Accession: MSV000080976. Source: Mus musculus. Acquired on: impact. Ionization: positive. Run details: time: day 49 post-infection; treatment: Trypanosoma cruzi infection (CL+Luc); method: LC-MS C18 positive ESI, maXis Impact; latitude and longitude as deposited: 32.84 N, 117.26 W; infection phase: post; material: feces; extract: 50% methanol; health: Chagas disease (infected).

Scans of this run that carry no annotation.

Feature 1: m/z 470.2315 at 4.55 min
big peaks, >25% | 345.148; 346.151
mid-size peaks, 5-25% | 303.054; 468.307

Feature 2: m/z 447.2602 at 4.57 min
big peaks, >25% | 375.238; 447.260
mid-size peaks, 5-25% | 110.077; 124.081; 351.186; 376.243; 445.260
small peaks, <5% | 136.067; 140.113; 317.197; 369.199

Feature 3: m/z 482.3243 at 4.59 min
big peaks, >25% | 110.078; 156.082; 359.161; 482.327
mid-size peaks, 5-25% | 121.108; 123.048; 125.101; 131.074; 137.065; 157.085; 180.105; 331.165; 358.157; 436.319; 479.299; 480.308
small peaks, <5% | 84.086; 95.092

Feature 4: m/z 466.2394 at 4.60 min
big peaks, >25% | 86.104; 181.139; 225.164; 345.147
mid-size peaks, 5-25% | 112.083; 156.084; 160.085; 169.139; 180.107; 209.135; 226.169; 253.159; 273.167; 279.173; 303.051; 463.275; 463.313; 464.273

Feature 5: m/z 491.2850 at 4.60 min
big peaks, >25% | 419.264; 491.285
mid-size peaks, 5-25% | 351.185; 369.199; 420.269
small peaks, <5% | 149.102; 180.110; 333.179; 367.182; 387.209; 421.275; 465.252; 488.293; 489.314

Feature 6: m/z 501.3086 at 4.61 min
big peaks, >25% | 98.102; 134.103; 180.105; 217.175; 245.168; 273.164; 317.067; 448.329; 499.316
mid-size peaks, 5-25% | 112.093; 132.087; 227.148; 229.163; 246.171; 466.348; 484.357; 499.223; 499.271

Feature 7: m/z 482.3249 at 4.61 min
big peaks, >25% | 110.077; 156.082; 358.156; 359.164; 482.325
mid-size peaks, 5-25% | 133.107; 152.066; 157.083; 180.106; 269.193; 271.152; 299.144; 330.163; 331.169; 360.167; 480.303
small peaks, <5% | 131.075; 353.247

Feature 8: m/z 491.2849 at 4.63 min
big peaks, >25% | 419.264; 491.286
mid-size peaks, 5-25% | 180.107; 204.071; 351.188; 369.197; 420.268
small peaks, <5% | 149.102; 367.133; 369.151; 489.315

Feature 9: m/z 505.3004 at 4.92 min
big peaks, >25% | 433.280; 505.300
mid-size peaks, 5-25% | 355.268; 434.284; 503.332
small peaks, <5% | 145.108; 373.275; 435.286; 445.212; 447.300; 502.313

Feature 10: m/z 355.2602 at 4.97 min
big peaks, >25% | 147.122; 159.122; 161.138; 199.152; 355.264
mid-size peaks, 5-25% | 105.076; 119.092; 121.106; 131.092; 135.123; 145.106; 171.121; 173.138; 185.137; 187.152; 213.168; 227.185; 241.198

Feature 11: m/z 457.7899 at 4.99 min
big peaks, >25% | 149.101; 355.268; 389.255
mid-size peaks, 5-25% | 131.075; 147.121; 159.123; 161.138; 173.137; 390.260; 395.240; 413.257; 427.192; 429.239; 431.266; 432.269; 445.206; 447.246; 455.262

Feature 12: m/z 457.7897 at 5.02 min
big peaks, >25% | 149.102; 355.265; 389.253
mid-size peaks, 5-25% | 121.105; 131.076; 135.087; 145.108; 159.122; 409.184; 411.214; 413.255; 427.191; 431.268; 445.206; 447.248; 448.246; 455.210; 455.265

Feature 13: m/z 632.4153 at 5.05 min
big peaks, >25% | 355.267; 356.270; 373.277; 447.245; 465.254; 632.414
mid-size peaks, 5-25% | 159.122; 161.137; 337.255; 374.279; 411.224; 429.234; 445.226; 448.247; 463.239; 466.258; 481.249; 483.267

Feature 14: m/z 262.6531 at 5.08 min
big peaks, >25% | 191.106; 214.117; 223.122; 232.127; 241.133
mid-size peaks, 5-25% | 95.093; 133.105; 145.106; 159.122; 164.091; 173.096; 176.084; 177.096; 182.102; 195.108; 199.069; 205.111; 217.078

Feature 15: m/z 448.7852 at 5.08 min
big peaks, >25% | 159.122; 355.267; 427.217; 429.234; 445.229; 446.231; 447.244
mid-size peaks, 5-25% | 95.092; 145.106; 147.123; 161.138; 195.142; 337.256; 353.252; 356.270; 373.279; 411.224; 430.237

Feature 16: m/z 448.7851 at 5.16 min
big peaks, >25% | 355.267; 429.234; 447.244
mid-size peaks, 5-25% | 124.081; 145.106; 147.123; 159.121; 161.138; 337.256; 356.271; 373.278; 411.224; 427.219; 430.240; 445.227; 446.277
small peaks, <5% | 195.142; 437.277

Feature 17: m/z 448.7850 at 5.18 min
big peaks, >25% | 124.082; 355.266; 429.234; 447.244
mid-size peaks, 5-25% | 140.112; 145.107; 147.122; 159.122; 161.138; 253.196; 337.257; 356.272; 373.277; 410.261; 411.225; 430.237; 445.228; 446.269

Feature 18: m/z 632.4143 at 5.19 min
big peaks, >25% | 355.266; 447.245; 465.255; 632.415
mid-size peaks, 5-25% | 159.122; 337.256; 356.269; 373.277; 374.281; 391.288; 410.263; 411.223; 419.264; 429.235; 448.248; 466.258; 483.265; 614.403

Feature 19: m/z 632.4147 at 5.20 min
big peaks, >25% | 355.266; 373.277; 447.245; 465.252; 632.416
mid-size peaks, 5-25% | 159.122; 161.139; 337.256; 356.269; 374.283; 391.287; 410.261; 429.233; 445.226; 448.247; 463.238; 466.258; 483.264

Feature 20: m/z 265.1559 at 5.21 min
big peaks, >25% | 145.107; 159.122; 206.120; 215.123; 224.129
mid-size peaks, 5-25% | 95.091; 105.075; 119.090; 121.107; 131.090; 133.106; 143.090; 175.032; 178.106; 181.091; 196.100; 223.121; 233.135

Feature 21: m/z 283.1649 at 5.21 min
big peaks, >25% | 206.118; 215.125; 224.129; 233.135
mid-size peaks, 5-25% | 95.092; 105.076; 107.091; 119.091; 133.106; 145.105; 159.122; 161.138; 181.094; 187.093; 187.112; 196.100; 197.113; 200.117

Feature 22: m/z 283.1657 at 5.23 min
big peaks, >25% | 206.119; 215.125; 224.129
mid-size peaks, 5-25% | 81.077; 95.092; 105.077; 107.091; 145.106; 157.107; 159.122; 178.105; 187.110; 196.109; 197.113; 200.117; 223.121; 233.135; 269.112

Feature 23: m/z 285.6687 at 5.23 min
big peaks, >25% | 206.119; 215.124; 224.129
mid-size peaks, 5-25% | 95.091; 105.075; 119.090; 145.106; 159.122; 161.138; 187.111; 191.111; 196.098; 196.115; 197.114; 200.119; 233.134; 242.140; 269.110

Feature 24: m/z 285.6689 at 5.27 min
big peaks, >25% | 206.119; 215.124; 224.129; 233.135
mid-size peaks, 5-25% | 95.091; 145.107; 147.122; 159.122; 161.137; 187.108; 196.101; 197.113; 200.120; 203.106; 209.125; 251.098; 269.111; 271.125

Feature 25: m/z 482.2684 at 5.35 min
big peaks, >25% | 317.182; 335.193; 353.203
mid-size peaks, 5-25% | 176.113; 241.158; 289.193; 336.195; 354.207
small peaks, <5% | 318.186; 337.195

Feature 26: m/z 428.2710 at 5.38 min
big peaks, >25% | 355.267; 356.270
mid-size peaks, 5-25% | 147.122; 159.122; 213.168; 245.157; 247.174; 373.277; 411.223
small peaks, <5% | 145.107; 161.137; 199.153; 337.256; 393.214

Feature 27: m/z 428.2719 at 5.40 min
big peaks, >25% | 355.267; 356.270
mid-size peaks, 5-25% | 159.122; 213.169; 245.158; 373.277; 393.213; 411.224
small peaks, <5% | 145.107; 147.122; 199.153; 227.184; 247.174; 337.256

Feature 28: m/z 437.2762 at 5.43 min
big peaks, >25% | 335.194; 355.267; 356.271; 409.185; 427.198
mid-size peaks, 5-25% | 145.106; 159.123; 161.135; 199.154; 204.181; 245.159; 267.210; 276.200; 339.231; 353.208; 407.172; 411.222; 434.284

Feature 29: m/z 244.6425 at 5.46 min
big peaks, >25% | 95.092; 97.973; 105.075; 107.091; 131.091; 145.106; 170.083; 183.090; 196.099; 197.111; 203.064; 206.118; 215.124; 224.129
mid-size peaks, 5-25% | 91.060; 119.091; 169.076; 233.134

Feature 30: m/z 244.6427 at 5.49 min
big peaks, >25% | 81.076; 97.973; 105.076; 107.092; 119.091; 170.083; 206.119; 215.124; 224.129; 233.136
mid-size peaks, 5-25% | 131.090; 145.107; 169.076; 177.090; 183.091; 197.112; 203.104; 239.184

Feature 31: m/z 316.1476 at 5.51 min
big peaks, >25% | 180.107; 240.058
mid-size peaks, 5-25% | 120.086; 121.094; 124.081; 138.097; 181.111; 196.068; 204.037; 206.054; 222.048; 224.064; 242.074; 258.068
small peaks, <5% | 178.061

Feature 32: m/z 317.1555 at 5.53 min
big peaks, >25% | 180.107; 240.059
mid-size peaks, 5-25% | 121.094; 124.081; 138.097; 178.060; 181.110; 196.069; 204.037; 206.054; 222.048; 224.064; 242.075; 258.069
small peaks, <5% | 120.085; 214.079

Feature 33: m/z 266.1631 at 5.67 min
big peaks, >25% | 107.091; 206.120; 215.125; 224.129; 233.134
mid-size peaks, 5-25% | 81.077; 105.075; 131.090; 145.106; 147.121; 169.075; 170.082; 177.091; 183.091; 190.098; 193.042; 196.102; 197.114

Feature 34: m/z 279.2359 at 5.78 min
big peaks, >25% | 81.077; 91.059; 93.076; 95.092; 105.075; 107.091; 109.106; 119.091; 121.107; 130.053; 133.106; 135.122; 147.122; 161.139; 170.084; 177.091; 225.137
mid-size peaks, 5-25% | 79.061

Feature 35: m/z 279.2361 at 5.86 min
big peaks, >25% | 91.061; 93.075; 95.092; 105.075; 107.091; 109.107; 119.091; 133.107; 135.122; 145.107; 147.123; 161.138; 170.083; 177.090; 215.124; 224.128; 225.137; 233.134

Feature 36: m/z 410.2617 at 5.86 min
big peaks, >25% | 145.108; 159.120; 161.137; 309.263; 337.258; 355.266
mid-size peaks, 5-25% | 93.079; 147.123; 157.104; 185.138; 199.152; 201.166; 213.167; 310.265; 353.198; 356.273; 357.281; 373.275

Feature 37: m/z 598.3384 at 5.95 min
big peaks, >25% | 162.060; 190.055; 208.065; 355.267
mid-size peaks, 5-25% | 146.065; 163.063; 180.106; 191.057; 209.068; 356.271
small peaks, <5% | 337.256

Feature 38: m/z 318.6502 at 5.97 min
big peaks, >25% | 202.022; 238.044; 246.010; 264.022; 282.033
mid-size peaks, 5-25% | 95.090; 105.077; 107.091; 109.108; 145.107; 159.122; 173.137; 204.001; 210.047; 220.032; 222.012; 256.056; 300.041

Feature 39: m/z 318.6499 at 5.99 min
big peaks, >25% | 202.022; 220.033; 238.043; 246.012; 256.054; 264.022; 282.032
mid-size peaks, 5-25% | 105.075; 119.091; 145.105; 147.124; 159.122; 204.002; 210.048; 222.011; 254.039; 283.034; 300.041

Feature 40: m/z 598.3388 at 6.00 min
big peaks, >25% | 162.060; 190.054; 208.065; 355.267
mid-size peaks, 5-25% | 146.066; 163.062; 191.058; 209.068; 297.129; 356.269
small peaks, <5% | 245.158

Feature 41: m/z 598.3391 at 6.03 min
big peaks, >25% | 162.060; 190.055; 208.065; 355.266
mid-size peaks, 5-25% | 146.065; 163.062; 180.108; 191.056; 209.068; 297.127; 311.143; 356.271
small peaks, <5% | 245.159; 337.256; 595.358

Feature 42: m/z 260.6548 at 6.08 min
big peaks, >25% | 245.054
mid-size peaks, 5-25% | 93.075; 95.092; 105.075; 131.092; 145.106; 159.122; 171.122; 175.048; 203.045; 213.129; 216.051; 217.059; 222.139; 230.030; 246.059; 247.018; 247.047

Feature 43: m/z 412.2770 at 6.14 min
big peaks, >25% | 357.281
mid-size peaks, 5-25% | 95.092; 107.091; 109.107; 135.123; 147.122; 149.138; 161.138; 163.153; 175.153; 195.144; 215.184; 221.158; 247.172; 261.190; 275.205; 358.286; 395.228

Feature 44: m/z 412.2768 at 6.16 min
big peaks, >25% | 357.282
mid-size peaks, 5-25% | 107.092; 109.107; 119.091; 121.107; 133.107; 135.121; 147.122; 149.138; 161.138; 175.153; 215.184; 221.158; 247.173; 261.189; 275.205; 358.285; 395.228

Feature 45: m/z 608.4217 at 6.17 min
big peaks, >25% | 357.282; 358.285; 449.260
mid-size peaks, 5-25% | 413.240; 429.234; 431.249; 432.252; 447.243; 450.263; 467.270
small peaks, <5% | 215.184

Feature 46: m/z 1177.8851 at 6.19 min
big peaks, >25% | 357.282; 358.286
mid-size peaks, 5-25% | 375.293; 785.593; 786.597
small peaks, <5% | 339.272; 376.296

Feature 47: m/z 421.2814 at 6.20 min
big peaks, >25% | 149.101
mid-size peaks, 5-25% | 81.078; 105.072; 107.091; 109.107; 121.107; 145.105; 175.119; 175.156; 189.133; 201.131; 203.147; 215.183; 357.283
small peaks, <5% | 84.086; 135.121; 159.121; 247.170

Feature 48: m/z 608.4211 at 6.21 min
big peaks, >25% | 357.282; 358.286; 449.259
mid-size peaks, 5-25% | 413.243; 431.249; 432.253; 447.244; 450.263; 467.269
small peaks, <5% | 339.273; 429.234

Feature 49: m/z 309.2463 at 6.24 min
big peaks, >25% | 186.027; 202.024; 204.037; 220.034; 222.047; 230.017; 238.042; 240.058; 248.026; 266.038
mid-size peaks, 5-25% | 95.092; 131.090; 145.107; 147.121; 159.122; 184.011; 267.042; 293.216

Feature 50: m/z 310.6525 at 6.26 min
big peaks, >25% | 202.023; 220.033; 230.016; 238.043; 248.028; 266.038
mid-size peaks, 5-25% | 105.076; 107.091; 145.107; 147.122; 159.124; 184.012; 186.028; 204.038; 222.049; 239.182; 240.059; 267.041

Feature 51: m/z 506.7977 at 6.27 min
big peaks, >25% | 230.017; 248.025; 266.037; 355.267; 356.271; 357.283; 431.250
mid-size peaks, 5-25% | 247.173; 267.043; 302.151; 311.154; 358.285; 411.222; 429.234; 447.245; 449.261; 465.258; 504.377

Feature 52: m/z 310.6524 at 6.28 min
big peaks, >25% | 220.033; 230.017; 238.043; 248.028; 266.038
mid-size peaks, 5-25% | 107.093; 131.090; 145.107; 147.122; 159.122; 184.012; 186.028; 202.022; 204.038; 222.048; 240.059; 267.041; 284.047

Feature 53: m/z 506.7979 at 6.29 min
big peaks, >25% | 248.027; 266.037; 355.267; 356.271; 357.283; 449.260
mid-size peaks, 5-25% | 146.066; 230.018; 247.173; 267.042; 302.151; 311.156; 358.282; 413.241; 429.236; 431.249; 447.244; 450.257

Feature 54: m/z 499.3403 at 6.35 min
big peaks, >25% | 497.313; 497.806; 499.341
mid-size peaks, 5-25% | 333.244; 461.292; 461.795
small peaks, <5% | 357.280; 397.263; 433.281; 434.284; 479.311

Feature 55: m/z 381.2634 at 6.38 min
big peaks, >25% | 353.203; 355.218; 381.263
mid-size peaks, 5-25% | 105.076; 119.092; 133.107; 147.122; 159.123; 161.137; 185.122; 194.129; 201.100; 321.242; 335.194; 354.206; 357.283; 371.214; 373.227

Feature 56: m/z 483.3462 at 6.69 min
big peaks, >25% | 483.346
mid-size peaks, 5-25% | 481.332
small peaks, <5% | 81.076; 109.106; 135.088; 135.122; 147.120; 149.100; 151.079; 189.131; 308.296; 333.246; 446.788; 465.306; 466.339

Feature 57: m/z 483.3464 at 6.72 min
big peaks, >25% | 483.347
mid-size peaks, 5-25% | 481.333
small peaks, <5% | 109.110; 135.127; 149.099; 159.127; 184.055; 257.261; 308.301; 339.290; 463.283; 464.288; 480.207; 480.270; 481.289

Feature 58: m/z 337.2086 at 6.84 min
big peaks, >25% | 319.198; 337.208
mid-size peaks, 5-25% | 180.107; 229.137; 236.065; 242.074; 254.076; 273.165; 301.160
small peaks, <5% | 179.148; 206.055; 224.065; 240.060; 272.078; 289.153; 302.161; 320.200; 335.194

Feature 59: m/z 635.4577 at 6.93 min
big peaks, >25% | 337.209; 355.219
mid-size peaks, 5-25% | 319.199; 338.211; 356.222; 373.230; 635.455
small peaks, <5% | 261.104

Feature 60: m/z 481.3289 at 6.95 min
big peaks, >25% | 481.331
mid-size peaks, 5-25% | 104.112; 184.077; 187.042; 317.249; 318.252
small peaks, <5% | 86.103; 107.093; 125.005; 149.101; 165.096; 181.030; 205.126; 240.103; 308.299; 337.210; 343.229; 479.319

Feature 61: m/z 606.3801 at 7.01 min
big peaks, >25% | 606.379
mid-size peaks, 5-25% | 131.076; 313.154; 570.368; 570.869; 571.373
small peaks, <5% | 95.091; 103.082; 117.096; 133.092; 184.050; 189.118; 201.100; 223.133; 259.145; 571.875; 603.352; 603.402

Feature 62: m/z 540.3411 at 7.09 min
big peaks, >25% | 540.340
mid-size peaks, 5-25% | 132.108; 504.332; 504.830
small peaks, <5% | 86.103; 103.044; 117.097; 131.075; 175.144; 242.286; 361.187; 371.229; 395.486; 498.495; 505.337; 511.338; 511.847; 524.117

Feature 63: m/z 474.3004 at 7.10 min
big peaks, >25% | 438.291; 438.792; 474.300
mid-size peaks, 5-25% | 131.077; 149.102; 259.143; 400.278; 430.303; 439.292
small peaks, <5% | 107.092; 189.131; 201.101; 230.122; 371.297; 413.240; 417.790; 426.803; 431.250

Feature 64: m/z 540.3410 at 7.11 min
big peaks, >25% | 540.340
mid-size peaks, 5-25% | 504.332
small peaks, <5% | 81.039; 103.043; 117.095; 131.077; 132.104; 175.138; 242.288; 361.186; 419.231; 477.255; 497.361; 504.833; 505.340; 511.342; 511.842; 535.309

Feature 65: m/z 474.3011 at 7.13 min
big peaks, >25% | 438.290; 474.302
mid-size peaks, 5-25% | 131.075; 165.095; 201.102; 230.119; 426.293; 430.312; 438.792; 439.289
small peaks, <5% | 107.094; 181.087; 223.131; 259.144; 319.202; 390.280; 417.781; 429.292

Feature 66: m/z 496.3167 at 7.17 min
big peaks, >25% | 496.314
small peaks, <5% | 116.076; 155.014; 331.181; 371.215; 389.215; 429.297; 433.261; 447.222; 460.300; 467.321; 487.273; 493.308; 494.357

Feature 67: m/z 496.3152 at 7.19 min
big peaks, >25% | 496.315
mid-size peaks, 5-25% | 467.310
small peaks, <5% | 109.106; 116.080; 155.018; 175.136; 331.177; 429.293; 435.249; 467.815; 494.290; 494.349

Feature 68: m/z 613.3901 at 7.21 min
big peaks, >25% | 613.387
mid-size peaks, 5-25% | 131.076; 577.376; 577.879; 578.377
small peaks, <5% | 103.080; 117.097; 135.122; 189.117; 201.102; 259.139; 313.157; 327.187; 403.239; 578.882; 609.375; 610.369; 611.368

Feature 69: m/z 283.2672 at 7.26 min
big peaks, >25% | 69.077; 79.060; 81.076; 83.092; 93.076; 95.092; 97.071; 97.107; 107.091; 109.107; 111.086; 121.107; 125.102; 135.122; 139.117; 149.138; 163.153; 281.251

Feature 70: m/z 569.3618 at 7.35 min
big peaks, >25% | 569.361
mid-size peaks, 5-25% | 165.097
small peaks, <5% | 103.045; 103.080; 117.096; 131.078; 142.942; 175.136; 238.119; 303.146; 361.186; 389.255; 419.225; 477.267; 533.349; 533.844; 540.355; 540.862

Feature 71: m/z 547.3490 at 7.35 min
big peaks, >25% | 547.349
small peaks, <5% | 87.051; 103.046; 117.097; 175.137; 194.115; 313.202; 345.242; 375.202; 433.240; 487.279; 491.280; 505.326; 511.336; 518.353; 518.845; 545.332; 545.362

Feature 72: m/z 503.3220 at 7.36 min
big peaks, >25% | 467.311; 503.322
mid-size peaks, 5-25% | 131.076; 467.813; 468.316; 501.343
small peaks, <5% | 95.091; 173.088; 223.136; 230.125; 389.250; 468.814; 500.376; 501.261

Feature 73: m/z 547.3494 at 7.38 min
big peaks, >25% | 547.349
small peaks, <5% | 103.045; 117.096; 216.107; 233.175; 317.164; 375.202; 433.241; 487.285; 491.290; 505.319; 511.343; 518.349; 518.856; 519.341; 523.328; 544.362; 545.368

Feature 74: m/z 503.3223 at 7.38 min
big peaks, >25% | 467.312; 503.324
mid-size peaks, 5-25% | 131.076; 467.813; 468.316; 500.387; 501.355
small peaks, <5% | 151.082; 194.116; 468.815; 500.340
